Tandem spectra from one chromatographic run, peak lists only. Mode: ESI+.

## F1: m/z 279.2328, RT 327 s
(277.178, 100),
(277.142, 12),
(81.072, 11),
(93.072, 11),
(121.104, 11),
(135.078, 10),
(79.059, 7),
(119.089, 7),
(135.120, 7),
(84.962, 7),
(107.088, 7),
(159.119, 7),
(95.084, 6),
(105.070, 6),
(149.135, 6),
(149.063, 6),
(91.056, 5),
(131.088, 5)

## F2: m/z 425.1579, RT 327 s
(425.158, 100),
(359.222, 11),
(423.271, 6),
(423.235, 5)

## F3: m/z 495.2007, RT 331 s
(233.080, 100),
(381.096, 71),
(495.196, 42),
(493.313, 26),
(234.082, 23),
(249.150, 16),
(305.106, 16),
(382.089, 16),
(493.225, 16),
(255.098, 15),
(493.270, 15),
(306.105, 13),
(335.186, 13)

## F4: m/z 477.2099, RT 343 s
(477.211, 100),
(475.209, 67),
(415.186, 65),
(355.169, 59),
(163.075, 41),
(161.038, 38),
(361.127, 34),
(257.103, 32),
(338.304, 21),
(475.318, 19),
(149.026, 18),
(105.035, 18),
(416.191, 14),
(223.095, 13),
(217.099, 10),
(359.124, 9),
(475.265, 9),
(339.310, 8),
(303.058, 7),
(321.296, 7),
(239.090, 6),
(177.027, 6),
(299.102, 6),
(419.142, 6),
(153.091, 6),
(297.136, 6),
(320.301, 5),
(356.178, 5),
(179.055, 5)

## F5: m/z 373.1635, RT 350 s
(268.265, 100),
(373.164, 56),
(269.267, 29),
(371.275, 7),
(270.268, 5)

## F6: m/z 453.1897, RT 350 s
(453.188, 100),
(451.271, 14),
(107.087, 6),
(337.113, 4)

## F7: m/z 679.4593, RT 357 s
(679.460, 100),
(365.136, 15),
(337.105, 12),
(677.393, 8),
(677.441, 5),
(338.112, 5),
(366.139, 5),
(415.283, 4),
(677.899, 3),
(365.189, 3),
(363.121, 3),
(365.232, 2),
(619.227, 1),
(381.135, 1),
(367.170, 1),
(311.129, 1),
(364.121, 1),
(371.162, 1)

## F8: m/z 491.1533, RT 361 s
(334.097, 100),
(149.061, 90),
(105.035, 61),
(475.107, 55),
(371.081, 23),
(160.993, 17),
(476.110, 15),
(179.003, 12),
(267.055, 11),
(335.100, 11),
(249.044, 10),
(197.014, 9),
(150.064, 9),
(389.091, 7),
(215.024, 5),
(106.038, 5),
(285.066, 5),
(372.085, 5),
(345.066, 4)

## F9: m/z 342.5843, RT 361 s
(105.035, 100),
(149.061, 62),
(265.016, 16),
(220.990, 12),
(239.002, 12),
(194.975, 10),
(283.027, 10),
(212.985, 10),
(150.064, 9),
(204.970, 7),
(106.039, 7),
(77.040, 6),
(177.001, 5),
(182.975, 5),
(81.035, 5),
(196.954, 5),
(195.010, 4)

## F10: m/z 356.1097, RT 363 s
(149.061, 100),
(105.035, 48),
(337.202, 10),
(215.025, 5),
(150.064, 4),
(311.083, 4)

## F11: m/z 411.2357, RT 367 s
(411.235, 100),
(133.066, 19),
(149.063, 13),
(105.036, 9),
(159.119, 6)

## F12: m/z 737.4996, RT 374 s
(737.499, 100),
(734.322, 4),
(674.296, 2),
(735.323, 2),
(337.108, 1),
(614.274, 1),
(338.107, 1),
(158.104, 1),
(493.231, 1),
(494.224, 1),
(239.081, 1)

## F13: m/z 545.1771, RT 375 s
(545.177, 100),
(337.105, 33),
(147.048, 10),
(149.062, 8),
(423.135, 4),
(543.321, 4),
(125.097, 4),
(338.110, 3),
(424.140, 2),
(167.071, 2),
(441.172, 2),
(217.048, 2),
(467.300, 2)

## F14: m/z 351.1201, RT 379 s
(351.121, 100),
(243.163, 14),
(269.177, 12),
(287.189, 12),
(261.172, 11),
(241.149, 11),
(225.157, 10),
(259.159, 9),
(142.941, 7),
(270.191, 5),
(305.198, 4),
(223.135, 4),
(149.059, 3),
(349.189, 3),
(244.166, 3)

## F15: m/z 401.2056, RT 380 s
(401.206, 100),
(345.143, 35),
(271.070, 15),
(346.145, 8),
(289.084, 7),
(193.018, 2),
(105.033, 2),
(160.991, 2),
(290.093, 2),
(179.002, 2),
(330.202, 2)

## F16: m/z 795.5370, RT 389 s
(795.539, 100),
(792.964, 1),
(377.222, 1),
(265.102, 1),
(792.455, 1),
(793.396, 1),
(793.463, 1),
(183.119, 1),
(793.916, 1),
(359.213, 1)

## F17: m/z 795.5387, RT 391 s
(795.538, 100),
(399.176, 2),
(792.451, 1),
(407.187, 1),
(793.460, 1),
(792.964, 1),
(408.190, 1),
(793.963, 1),
(393.160, 1),
(400.174, 1),
(265.102, 1)

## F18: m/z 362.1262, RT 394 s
(105.034, 100),
(163.076, 45),
(160.991, 20),
(179.002, 20),
(197.012, 12),
(106.038, 7),
(215.023, 7)

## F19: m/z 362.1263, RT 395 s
(105.035, 100),
(163.076, 41),
(179.003, 17),
(160.991, 15),
(197.011, 11),
(106.037, 6),
(215.022, 4)

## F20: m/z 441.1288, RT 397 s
(142.939, 100),
(441.128, 38),
(363.247, 37),
(438.191, 14),
(371.163, 11),
(195.058, 10),
(341.264, 9),
(163.075, 9),
(332.217, 8),
(376.241, 8),
(439.270, 8),
(193.065, 7),
(226.155, 7),
(319.214, 6),
(275.195, 6),
(288.193, 6),
(323.256, 5),
(135.080, 5),
(262.177, 5),
(331.215, 5),
(175.058, 5),
(339.252, 5),
(225.163, 4),
(287.189, 4),
(372.163, 4),
(306.203, 4)

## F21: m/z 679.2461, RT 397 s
(337.103, 100),
(676.896, 89),
(676.396, 85),
(365.135, 63),
(677.397, 41),
(338.109, 20),
(443.200, 14),
(163.076, 13),
(366.137, 13),
(379.116, 10),
(371.161, 7),
(437.191, 6),
(89.061, 6),
(133.086, 5),
(319.228, 4),
(438.181, 4)

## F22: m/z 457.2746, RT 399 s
(457.275, 100),
(454.190, 20),
(455.193, 5),
(136.923, 3),
(154.934, 2),
(351.149, 2),
(333.140, 2),
(313.162, 2),
(369.157, 1),
(105.034, 1),
(371.159, 1),
(416.342, 1)

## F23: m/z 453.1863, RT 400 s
(453.185, 100),
(136.922, 17),
(333.140, 13),
(154.934, 9),
(369.163, 9),
(351.150, 8),
(172.944, 6),
(190.956, 4),
(370.162, 3),
(387.172, 3),
(331.153, 3),
(451.169, 2),
(352.155, 2),
(419.171, 2),
(371.159, 1),
(332.154, 1),
(334.138, 1),
(450.277, 1),
(149.100, 1),
(372.157, 1),
(388.178, 1)

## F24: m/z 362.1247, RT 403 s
(105.034, 100),
(163.075, 53),
(160.991, 20),
(179.001, 19),
(197.012, 14),
(243.097, 11),
(106.038, 9),
(215.022, 7),
(164.079, 6)

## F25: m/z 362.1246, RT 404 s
(105.034, 100),
(163.075, 56),
(160.991, 23),
(179.001, 19),
(197.012, 14),
(243.098, 12),
(106.038, 8),
(215.022, 8),
(164.078, 7)

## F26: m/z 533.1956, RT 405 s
(163.075, 100),
(105.034, 93),
(503.133, 72),
(362.125, 41),
(399.108, 35),
(381.098, 28),
(504.137, 23),
(301.107, 19),
(149.060, 16),
(160.991, 12),
(521.143, 12),
(164.079, 10),
(179.001, 10),
(400.112, 9),
(382.100, 7),
(197.012, 7),
(106.038, 6),
(531.254, 6),
(363.128, 5),
(505.139, 4)

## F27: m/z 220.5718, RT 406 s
(105.034, 100),
(160.991, 58),
(197.012, 38),
(179.002, 30),
(215.023, 14),
(77.041, 12),
(180.002, 7),
(161.994, 7),
(165.994, 6),
(106.038, 6),
(117.001, 5),
(163.074, 5),
(132.974, 5),
(198.015, 5),
(95.052, 5),
(212.980, 4)

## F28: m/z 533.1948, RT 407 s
(503.133, 100),
(163.075, 96),
(105.034, 82),
(362.124, 54),
(399.108, 41),
(381.098, 37),
(504.136, 32),
(301.106, 27),
(521.143, 20),
(160.991, 14),
(164.079, 11),
(179.001, 10),
(400.111, 8),
(382.101, 8),
(197.012, 8),
(319.046, 7),
(363.127, 7),
(505.138, 6),
(283.027, 5),
(301.037, 5),
(106.038, 5),
(522.146, 5),
(215.022, 4)

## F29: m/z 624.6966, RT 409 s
(622.024, 100),
(624.693, 47),
(623.025, 20),
(540.002, 11),
(477.985, 5)

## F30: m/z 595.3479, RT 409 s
(595.343, 100),
(593.338, 9),
(593.671, 7),
(133.086, 4),
(177.112, 2),
(89.061, 2),
(121.066, 2),
(247.206, 2),
(407.199, 1),
(451.228, 1),
(495.253, 1),
(144.079, 1),
(124.081, 1),
(165.092, 1),
(291.231, 1),
(166.090, 1),
(363.174, 1),
(551.305, 1)

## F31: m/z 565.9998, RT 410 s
(565.998, 100),
(563.992, 13),
(564.326, 11),
(133.088, 5),
(89.062, 3),
(121.067, 3),
(177.113, 2),
(451.231, 2),
(407.204, 2),
(102.070, 2),
(247.208, 2),
(495.257, 1),
(147.083, 1),
(489.312, 1),
(233.072, 1),
(144.079, 1),
(165.092, 1),
(291.234, 1),
(166.093, 1),
(375.201, 1),
(452.237, 1),
(73.031, 1),
(271.155, 1),
(539.285, 1),
(277.099, 1),
(287.149, 1)

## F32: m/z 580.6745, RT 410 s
(580.673, 100),
(578.668, 11),
(579.002, 8),
(133.088, 4),
(89.062, 3),
(578.363, 3),
(177.114, 2),
(578.866, 2),
(451.229, 2),
(247.208, 2),
(121.066, 1),
(144.080, 1),
(407.205, 1),
(495.258, 1),
(166.092, 1),
(577.291, 1),
(291.234, 1),
(277.098, 1),
(147.083, 1),
(551.311, 1),
(287.148, 1),
(233.071, 1),
(507.280, 1),
(221.139, 1),
(539.286, 1),
(452.235, 1),
(251.080, 1),
(331.175, 1)

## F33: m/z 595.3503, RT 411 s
(595.351, 100),
(517.371, 15),
(593.342, 6),
(593.676, 5),
(133.088, 4),
(518.374, 4),
(89.062, 3),
(121.066, 2),
(592.349, 2),
(247.207, 2),
(177.114, 2),
(551.321, 2),
(451.232, 2),
(495.260, 2),
(551.658, 1),
(407.204, 1),
(165.093, 1),
(551.990, 1),
(497.938, 1),
(144.081, 1),
(149.098, 1),
(277.098, 1),
(566.004, 1),
(102.070, 1),
(331.176, 1),
(498.283, 1),
(566.666, 1)

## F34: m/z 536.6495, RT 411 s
(536.647, 100),
(534.642, 23),
(534.976, 17),
(133.088, 6),
(89.062, 4),
(534.340, 4),
(121.067, 3),
(451.231, 3),
(177.114, 3),
(534.841, 3),
(495.258, 2),
(407.207, 2),
(247.207, 2),
(233.072, 2),
(271.154, 2),
(124.082, 2),
(85.103, 1),
(147.083, 1),
(507.281, 1),
(277.101, 1),
(463.257, 1),
(102.069, 1),
(375.197, 1),
(419.230, 1),
(165.093, 1)

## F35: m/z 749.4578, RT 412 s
(749.455, 100),
(133.089, 3),
(89.062, 2),
(177.115, 2),
(247.209, 2),
(746.448, 1),
(291.237, 1),
(746.951, 1),
(121.068, 1),
(124.084, 1),
(165.094, 1),
(102.070, 1)

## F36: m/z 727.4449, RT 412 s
(727.442, 100),
(133.089, 3),
(177.116, 2),
(89.063, 2),
(247.210, 1),
(291.236, 1),
(724.435, 1),
(121.068, 1),
(724.936, 1),
(124.083, 1),
(165.095, 1),
(725.440, 1),
(155.102, 1)

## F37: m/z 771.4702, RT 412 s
(771.468, 100),
(133.089, 2),
(89.062, 2),
(768.457, 1),
(768.963, 1),
(247.210, 1),
(177.115, 1),
(769.467, 1),
(291.238, 1),
(124.084, 1)

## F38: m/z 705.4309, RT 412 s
(705.429, 100),
(133.089, 3),
(365.142, 2),
(247.210, 1),
(177.116, 1),
(291.236, 1),
(702.420, 1),
(89.063, 1),
(121.068, 1),
(702.922, 1),
(124.084, 1),
(703.425, 1),
(165.094, 1),
(102.070, 1),
(662.375, 1),
(155.103, 1)

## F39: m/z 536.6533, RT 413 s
(536.651, 100),
(534.647, 26),
(534.980, 20),
(133.089, 10),
(89.062, 10),
(534.341, 9),
(534.845, 8),
(121.068, 5),
(177.117, 3),
(233.073, 3),
(495.261, 3),
(407.208, 3),
(166.093, 2),
(451.237, 2),
(247.213, 2),
(124.085, 2),
(189.047, 2),
(463.253, 2),
(87.047, 2),
(165.094, 2),
(507.296, 2),
(135.084, 2),
(85.105, 1)

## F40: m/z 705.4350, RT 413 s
(705.434, 100),
(133.090, 2),
(365.143, 1),
(702.424, 1),
(89.063, 1),
(702.927, 1),
(247.212, 1),
(177.117, 1),
(121.069, 1),
(291.238, 1)

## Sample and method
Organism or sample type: Homo sapiens
Mass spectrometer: maXis
Study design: Pregnant participants took a probiotic supplement intended to promote a vaginal microbiome associated with lower risk of spontaneous preterm birth. Vaginal swabs, rectal swabs and urine were collected before and after supplementation and profiled by untargeted LC-MS/MS.
Method: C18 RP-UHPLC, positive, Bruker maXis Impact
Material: rectal swab
Treatment: after probiotic supplement
Clinical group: pregnant
Study: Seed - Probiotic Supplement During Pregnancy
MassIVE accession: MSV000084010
